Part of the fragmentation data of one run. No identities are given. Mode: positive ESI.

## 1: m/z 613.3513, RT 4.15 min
strong (>30%): 180.1009
medium (5-30%): 80.0536 102.0681 103.0408 124.0799 133.0906 177.1144 178.1109 221.1386 233.8927 272.1518 275.9382 298.2567 301.1560 305.1932 306.1854 361.1154 419.1870 460.6535 468.2947 547.9540 557.1102 575.2722 594.3398 610.2725 611.3458 611.4062 613.3539

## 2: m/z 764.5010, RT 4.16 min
strong (>30%): 764.5070
medium (5-30%): 81.0354 89.0596 93.0682 123.0831 141.0899 177.1101 180.1043 183.1380 243.0826 245.1750 276.2028 287.1609 303.1614 304.1760 310.1863 327.1663 345.1753 457.2244 501.8110 690.6142 735.9507 747.2694 761.3864 762.3548 762.4070 762.4758 762.7633

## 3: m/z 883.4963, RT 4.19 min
strong (>30%): 634.3293 883.4937
medium (5-30%): 122.9621 123.0447 123.0853 151.0772 183.1033 235.1251 285.1730 343.1748 365.8794 394.2574 436.2136 502.2947 508.2392 517.3245 543.3121 561.3049 633.3226 657.2200 742.1557 754.4818 759.4337 760.6431 768.7745 794.9813 832.8237 881.4839

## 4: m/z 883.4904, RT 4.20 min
strong (>30%): 634.3272 759.4182 883.4951
medium (5-30%): 131.0841 167.0932 170.0982 185.1181 211.1427 309.1740 343.1614 351.2242 376.2042 405.2206 421.2504 447.2856 508.2429 509.2528 562.3154 577.3298 633.3264 635.3539 642.3934 681.0496 743.8593 760.4355 846.2499 881.3754 881.5080

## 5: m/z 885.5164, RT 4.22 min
strong (>30%): 635.3410 760.4276 882.4931 883.4985 885.5065
medium (5-30%): 133.0987 166.0845 175.1521 289.1859 299.1872 341.0924 343.1635 376.1766 377.2185 390.2187 449.2337 502.2916 508.2514 509.2426 515.3140 633.3278 634.3315 758.3990 759.4340 761.4234 781.4780 881.4760 883.3824

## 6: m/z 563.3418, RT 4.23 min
strong (>30%): 563.3422
medium (5-30%): 560.3263
weak (<5%): 84.0849 89.0595 119.0875 121.0655 141.0975 168.1095 184.9896 199.0967 207.7880 212.1372 219.1608 224.1017 276.1447 298.1786 322.2424 325.2628 366.1742 378.7508 393.2081 405.6715 425.1360 446.3018 494.3484 525.3617 560.2850 561.6617

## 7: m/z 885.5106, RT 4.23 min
strong (>30%): 343.1622 883.4963 885.5170
medium (5-30%): 128.0232 234.1355 247.1308 264.1276 294.1700 297.1809 390.2161 429.0315 446.2134 449.2229 502.3022 508.2504 510.2624 561.3024 592.2319 633.3275 634.3575 635.3533 636.3499 642.4058 717.2039 744.7987 759.4205 760.4281 881.4911

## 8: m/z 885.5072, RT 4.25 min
strong (>30%): 343.1664 509.2514 760.4298 883.4967 885.5101
medium (5-30%): 157.0898 180.1082 187.0936 211.1319 249.1591 271.1423 293.1852 344.1751 352.1102 508.2468 510.2651 517.3113 633.3281 634.3307 635.3443 636.0656 650.5978 686.3683 758.4244 759.4230 761.4214 881.4782 882.4932

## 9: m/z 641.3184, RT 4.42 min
strong (>30%): 301.1521 429.1667 516.2351 641.3204
medium (5-30%): 89.0579 126.0574 133.0869 177.1126 194.0544 203.1239 211.1038 285.1181 303.1385 308.1717 315.2537 348.2617 355.1765 412.1682 431.1772 494.1544 517.0786 517.2260 558.2552 563.3933 615.3341 624.3790 638.3375 639.3027

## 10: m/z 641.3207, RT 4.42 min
strong (>30%): 257.1304 301.1544 329.1488 429.1667 516.2331 639.2949 641.3113
medium (5-30%): 103.0355 133.0898 211.1411 213.1456 217.0781 243.1413 243.1611 269.1373 285.1264 286.1316 302.1578 303.1307 329.1120 358.1807 372.0731 393.1994 430.1647 432.1907 462.7673 517.2270 609.6196

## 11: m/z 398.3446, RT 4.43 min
strong (>30%): 396.3258 398.3418
weak (<5%): 83.0117 175.1080 180.0837 186.1323 209.0443 255.2129 349.2108 379.6699 391.1912 396.2508

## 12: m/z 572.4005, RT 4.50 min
strong (>30%): 89.0626 167.1424 211.1722 555.3712 572.3937
medium (5-30%): 102.0678 131.0771 132.0879 142.9321 145.0507 177.1120 212.1671 229.1774 237.1541 273.2053 318.7069 405.2886 417.2207 454.1257 461.2096 490.3445 512.3725 536.3947 537.3696 538.3727 556.3781 569.3226 570.3792

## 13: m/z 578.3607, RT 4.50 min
strong (>30%): 578.3553
medium (5-30%): 95.0847 133.0816 223.1294 230.8543 254.1425 261.1441 283.1971 289.1938 306.1850 313.2484 320.1879 325.1833 344.1976 365.1610 374.2400 390.2139 429.2615 435.2563 469.1866 471.2890 475.2605 485.0420 509.9977 541.2880 559.2782 572.6689 576.3601

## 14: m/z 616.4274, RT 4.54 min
strong (>30%): 616.4268
medium (5-30%): 89.0595 133.0828 148.0758 167.1432 177.1135 211.1718 221.1367 225.9316 227.9325 243.9399 245.9291 247.9344 292.9185 311.9525 331.9604 477.9816 540.0119 581.3907 582.3932 599.3958 600.4034 614.3391
weak (<5%): 229.1769 269.9359 336.9519 393.9716 474.1165

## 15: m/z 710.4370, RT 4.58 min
strong (>30%): 710.4399
medium (5-30%): 89.0595 124.1187 233.1142 280.0533 377.7496 381.2123 401.1952 576.2136 613.7192 689.1194 707.1010 707.4840 708.4491
weak (<5%): 83.0469 86.0892 114.0623 142.0855 215.1398 354.9982 460.6879 498.6562 500.3153 525.0786 564.2842 649.9698 673.4246 691.4586

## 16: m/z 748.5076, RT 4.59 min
strong (>30%): 748.5123
medium (5-30%): 89.0590 113.0945 129.0678 131.0723 131.0869 133.0853 165.0958 167.1431 177.1111 185.1487 211.1688 221.1361 229.1821 273.2025 274.1772 289.1404 309.1260 346.1901 449.3091 461.7703 480.2987 486.2666 551.1774 578.0173 670.0790 707.7622 745.3947

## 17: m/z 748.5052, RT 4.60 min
strong (>30%): 748.5062
medium (5-30%): 89.0634 129.1017 133.0836 156.0914 167.1440 177.1129 211.1662 227.1654 229.1774 522.0084 639.3805 731.4741 745.3743 746.3405
weak (<5%): 97.1058 109.1001 133.1349 149.1340 152.1050 237.1324 315.2093 323.2062 437.3990 539.3206 559.2204 709.3420 729.5057

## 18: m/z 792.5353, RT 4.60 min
strong (>30%): 792.5383
medium (5-30%): 83.0523 89.0601 95.0506 121.1023 133.0889 147.0965 151.0985 175.0705 211.1703 219.1381 228.1545 229.1815 230.1784 271.1239 273.2019 291.1474 445.3164 460.7345 485.6988 495.3643 507.2110 588.5916 612.6665 640.2549 775.5182 776.2313 780.7075

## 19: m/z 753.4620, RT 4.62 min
strong (>30%): 753.4609
medium (5-30%): 133.0853 151.0782 214.0813 219.1391 223.1412 245.0741 249.0722 397.2258 437.5110 452.6741 583.3063 691.2665 749.5092 750.5236
weak (<5%): 97.0648 149.1295 157.0994 300.8200 323.1871 408.1873 434.2031 481.3215 509.1928 531.7585 560.7261 699.0505 751.4683

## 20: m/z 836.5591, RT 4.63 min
strong (>30%): 211.1686 819.5373 836.5601
medium (5-30%): 81.0357 89.0585 125.0601 133.0874 149.1379 185.0851 185.1029 187.1261 215.1331 217.0906 229.1770 317.2324 381.2403 392.2502 424.7640 493.3001 551.2600 627.7897 636.9769 665.0687 761.1942 794.1837 800.9656 820.8060 821.5496

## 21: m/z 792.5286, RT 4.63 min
strong (>30%): 89.0608 133.0853 792.5379
medium (5-30%): 139.1500 147.0795 167.1420 185.8717 191.1590 211.1720 219.0885 221.1251 253.1841 265.1446 300.0685 428.1382 436.2391 477.2839 558.3355 582.0331 596.2900 632.2242 654.0884 666.5910 701.2823 710.3828 766.7408 786.0482 788.9013

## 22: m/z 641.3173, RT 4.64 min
strong (>30%): 301.1554 303.1422 429.1707 431.1821 516.2354 639.3058 641.3098
medium (5-30%): 87.0072 96.0872 161.0811 193.1311 235.0185 257.1350 285.1421 302.1540 304.1657 328.1433 329.1461 401.1863 413.1749 430.1363 432.1823 432.4756 441.3362 517.2323 596.3436 638.3773 638.7150

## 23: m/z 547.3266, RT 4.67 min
strong (>30%): 255.1526 422.2461 547.3226
medium (5-30%): 80.9546 170.0587 202.0599 223.0680 235.1765 257.1612 259.0614 288.2010 346.1891 347.2017 349.2095 362.2176 373.8322 377.2739 380.1093 420.2383 421.2336 421.2659 423.2523 424.2549 436.4984 472.2825 540.7529 544.4135 545.3102

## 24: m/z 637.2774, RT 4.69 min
strong (>30%): 311.2606
medium (5-30%): 124.0769 155.0098 229.0482 291.0101 301.1528 309.2370 312.2613 329.1509 343.1642 344.1674 345.1720 424.1921 425.0958 427.0983 429.1601 447.2483 468.2657 502.9908 565.9289 574.2485 576.2728 593.3315 595.3436 596.3203 611.3331 619.2783 635.3984

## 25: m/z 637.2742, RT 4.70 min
strong (>30%): 311.2581
medium (5-30%): 155.0112 247.0580 309.0098 312.2601 594.3383 619.2581 634.2437
weak (<5%): 133.0860 177.0121 211.0414 234.9658 244.1541 309.2464 327.1671 345.1795 381.2686 411.0861 429.1724 448.2534 462.1946 468.2505 470.2598 498.2419 527.2100 563.7688 585.1832 596.3440

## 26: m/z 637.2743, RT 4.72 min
strong (>30%): 311.2586
medium (5-30%): 155.0125 229.0512 247.0531 312.2612 313.2574 429.1728 465.2705 593.3478 595.3394 619.2739 635.2820 635.3576 635.4038 637.2811
weak (<5%): 126.0886 156.0168 219.2094 237.2219 255.1563 301.1562 447.2491 468.2528 470.2652 527.1508 535.1845 546.9958 635.2015

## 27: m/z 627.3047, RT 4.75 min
strong (>30%): 299.2585 595.3488
medium (5-30%): 155.0096 166.0864 173.0250 229.0449 283.1418 285.1626 300.2605 309.0181 343.1625 344.1723 345.1797 369.0803 407.0983 470.2650 471.2695 532.1724 533.1774 534.1747 536.1693 593.3367 594.3287 596.3370 596.3654 607.2581 624.0359 625.2629

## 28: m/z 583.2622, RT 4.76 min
strong (>30%): 297.1241 583.2588
medium (5-30%): 133.0849 195.0275 196.1196 197.1268 206.8700 210.1142 212.1079 237.1032 253.9000 285.1188 315.1352 319.1964 357.2389 392.1806 447.1529 454.2659 459.1447 495.1983 535.3685 535.9993 560.6026 569.3890 580.3150 581.2392 581.3281 581.4265

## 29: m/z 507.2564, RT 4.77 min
strong (>30%): 507.2549
medium (5-30%): 121.1019 122.0672 123.1154 124.0755 126.0918 136.9350 137.0992 141.0921 165.0921 170.0949 184.1208 199.9179 205.1191 254.1433 264.1633 269.1952 379.1168 385.2462 393.2369 458.1927 463.5641 473.3199 475.5619 487.3445 503.4625 504.3833 505.3237

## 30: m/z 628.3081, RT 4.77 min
strong (>30%): 299.2603 300.2582 470.2639
medium (5-30%): 133.0861 155.0127 225.1826 271.1437 309.0055 343.1769 344.1742 345.1779 346.1842 363.1021 364.1092 366.1122 411.0953 468.2488 471.2733 532.1806 534.1994 593.3408 594.3442 595.1019 595.3471 596.3535 613.4236 625.0422 625.2740

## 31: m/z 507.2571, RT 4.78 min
strong (>30%): 507.2603
medium (5-30%): 103.0755 141.0038 161.0455 173.1342 217.1243 217.1570 223.1299 228.1714 237.1152 257.2171 267.1646 275.0793 280.1755 299.2017 301.1742 395.2216 417.2729 421.2348 430.1161 461.1841 482.2351 484.2257 491.3285 497.1786 505.2315 505.2853 505.3418

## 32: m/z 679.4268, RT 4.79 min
strong (>30%): 679.4255
medium (5-30%): 134.0890 358.0659 370.7266 659.4414
weak (<5%): 84.0438 117.0533 177.0596 179.1140 303.2115 304.7185 306.8947 344.2256 349.1405 357.0883 432.4853 490.4760 509.2738 524.2607 527.2099 553.2949 560.3390 604.7720 613.2620 617.9442 661.4255 661.9455 676.7455

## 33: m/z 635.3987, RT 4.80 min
strong (>30%): 311.2576 635.3981
medium (5-30%): 115.0727 121.1000 125.0275 155.0119 180.1044 187.0918 187.7990 229.0413 230.0533 285.2475 291.0101 309.0104 309.2453 311.2184 312.2602 351.0811 363.0435 461.2794 476.4267 530.1565 533.1865 594.3380 597.4058 627.8610 632.4626 633.2374

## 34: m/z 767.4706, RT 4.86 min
strong (>30%): 767.4797
medium (5-30%): 131.0898 133.0823 180.0993 189.0844 223.0004 225.1320 233.1381 262.1497 287.9225 295.2234 313.1153 326.2760 350.0640 385.1577 441.3747 461.2503 468.1894 470.2587 527.1171 572.3554 584.3207 585.3480 593.3221 627.2596 653.8191 656.0994 764.4057

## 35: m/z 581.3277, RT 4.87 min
strong (>30%): 581.3284
medium (5-30%): 85.0276 119.0873 139.1077 142.1252 174.1309 203.1445 209.0824 215.1350 227.1415 240.1769 378.2707 386.4381 421.2141 428.7626 483.2016 510.1598 516.2695 523.3243 528.3509 552.3287 560.3087 563.3197 578.3593 578.8143 578.8533 579.3173 579.3755

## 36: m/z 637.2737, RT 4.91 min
strong (>30%): 311.2587
medium (5-30%): 155.0104 229.0453 234.9789 247.0522 312.2618 313.2732 619.2628 635.3946 637.2712
weak (<5%): 173.0204 237.2176 241.1498 309.0118 313.2140 343.1240 392.2501 447.2562 545.2132 577.3902 601.2602 620.2713

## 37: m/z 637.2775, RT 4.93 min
strong (>30%): 311.2588
medium (5-30%): 155.0107 309.0154 312.2615 313.2713 343.1334 447.2502 619.2678 635.4006 637.2776
weak (<5%): 229.0536 247.0570 401.0666 620.2581

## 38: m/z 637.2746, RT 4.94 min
strong (>30%): 311.2579
medium (5-30%): 155.0116 229.0469 234.9802 312.2633 313.2701 321.1500 447.2508 619.2586 635.4010 637.2766
weak (<5%): 97.1005 133.0848 135.1185 137.0007 173.0197 211.0384 230.0488 247.0580 309.0135 309.2497 343.1306 401.0789 448.2515 465.2628 545.2177 620.2629 635.3181

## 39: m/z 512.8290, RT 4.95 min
strong (>30%): 82.0650 99.0802 117.0905 131.0497 133.0862 144.0616 147.0876 149.1295 155.0963 179.0691 185.1004 193.1585 210.1156 212.1460 221.1380 267.1528 306.0017 310.1955 325.2034 326.1957 335.2777 345.9094 352.2597 431.2717 441.2291 497.3347 510.0710 511.3119

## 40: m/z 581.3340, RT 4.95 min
strong (>30%): 581.3283
medium (5-30%): 122.0714 124.0800 133.0846 134.0844 149.1313 164.0664 196.1759 199.0840 216.0945 221.1364 224.0050 232.1261 243.1214 283.0232 339.1860 374.1672 383.1701 419.1057 477.1400 507.3696 526.2883 539.8359 544.9485 556.0552 578.2916 579.3153 579.3537

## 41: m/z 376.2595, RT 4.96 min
strong (>30%): 376.2574
medium (5-30%): 115.0852 133.0888 169.0834 175.1437 175.9945 180.0906 191.0860 201.0842 218.9742 254.2294 255.2494 275.1411 286.2807 288.0021 292.2047 296.0200 312.3045 321.1671 334.1221 334.1784 338.2836 339.2938 341.2562 343.2195 357.2738 359.2258 360.3052

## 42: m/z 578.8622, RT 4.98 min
strong (>30%): 89.0593 111.0711 121.1144 133.0853 136.0587 144.0802 160.1255 188.1047 211.1575 217.1179 224.1234 245.1871 274.1843 287.1766 289.2178 299.1704 351.7438 370.1250 431.7107 519.3154 524.2823 558.8660 561.3625 563.3094 575.3187 575.3712 576.3787 578.8550

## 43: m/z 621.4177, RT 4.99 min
strong (>30%): 540.0042 621.4180
medium (5-30%): 229.9227 243.9406 245.9361 246.9208 247.9320 267.9419 269.9359 274.9328 285.9518 287.9488 289.9447 290.9288 291.9420 299.2582 311.9482 331.9485 349.9645 351.9585 393.9690 413.9800 455.9889 475.9925 477.9891 558.0188
weak (<5%): 329.9577 415.9715

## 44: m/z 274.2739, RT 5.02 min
strong (>30%): 274.2760
medium (5-30%): 106.0904 119.0862 129.0537 166.9280 244.9093 255.2307 256.2614 259.2142
weak (<5%): 183.1349 184.0770 230.0967 254.2325 269.0826 272.2646

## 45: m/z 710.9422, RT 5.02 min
strong (>30%): 133.0883 707.4587 708.4766 710.9329
medium (5-30%): 89.0609 124.0811 130.9459 131.0698 133.0669 147.0811 153.1287 159.1150 161.0974 177.1138 194.1153 205.1241 217.1295 273.1415 289.2298 350.2048 353.2240 357.2877 437.1622 690.9396 691.4374 693.4175 693.9196 708.9744

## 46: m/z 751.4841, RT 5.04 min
strong (>30%): 751.4829
medium (5-30%): 87.0481 89.0595 147.0806 160.0832 166.0895 173.1028 179.1380 239.1419 240.1432 243.1166 245.1210 266.1678 282.2911 343.1230 367.1509 375.1966 391.2560 397.1894 425.2132 475.9538 584.2248 702.1571 731.7603 737.4645 748.5387 749.3699 749.5001

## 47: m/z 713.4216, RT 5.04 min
strong (>30%): 710.9398 711.4463 713.4200
medium (5-30%): 87.0493 89.0607 102.0666 103.0364 133.0884 144.0792 177.1147 197.0878 208.1265 221.1382 254.1385 265.1645 306.1719 413.2562 423.1725 461.2688 597.4048 626.3721 655.3865 693.4025 693.9097 694.4803 710.4576 710.5876 711.3935

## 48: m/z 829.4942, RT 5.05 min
strong (>30%): 829.4960
medium (5-30%): 97.0650 133.0846 166.0773 171.1145 176.0991 233.0926 243.1303 270.9323 302.0609 334.2575 340.2107 359.1091 383.7529 385.7480 398.3366 414.6967 464.2379 469.2101 552.1985 621.3268 673.3428 673.7503 712.4233 745.5992 777.3000 825.5386 826.5554

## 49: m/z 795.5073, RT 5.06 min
strong (>30%): 795.5073
medium (5-30%): 133.0900 175.0963 774.5375 791.5532
weak (<5%): 132.0877 168.0970 170.0404 177.1117 366.2114 415.1538 471.2756 475.2826 505.7920 637.0435 637.4077 690.3420 705.3541 758.9841 769.6649 777.4619 778.8327 778.9955 790.5348 790.8741 792.4797 792.5455 793.5040

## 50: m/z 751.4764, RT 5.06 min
strong (>30%): 751.4816
medium (5-30%): 87.0426 89.0603 93.0716 133.0867 161.0984 245.1890 247.2144 308.2104 515.2451 594.3477 640.2361 735.4716 748.5212 749.4444
weak (<5%): 121.0702 131.0449 220.1527 272.2119 296.1927 305.1751 326.9826 354.7215 411.1639 455.1497 502.8186 572.9584 727.4626

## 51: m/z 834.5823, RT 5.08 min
strong (>30%): 834.5808
medium (5-30%): 135.0837 147.0654 165.1617 177.1143 183.1716 206.9950 217.1982 272.1836 280.2446 382.2240 427.7286 481.2780 539.2940 539.8232 553.6697 626.3757 667.6659 677.8718 747.0785 784.1064 785.6577 830.4908 831.4854 831.9647 832.2567 832.5009 832.9142

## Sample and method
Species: Homo sapiens
MS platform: maXis
Study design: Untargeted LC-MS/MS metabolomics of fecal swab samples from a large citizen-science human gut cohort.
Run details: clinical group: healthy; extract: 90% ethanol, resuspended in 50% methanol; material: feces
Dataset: AmericanGut3K dataset
MassIVE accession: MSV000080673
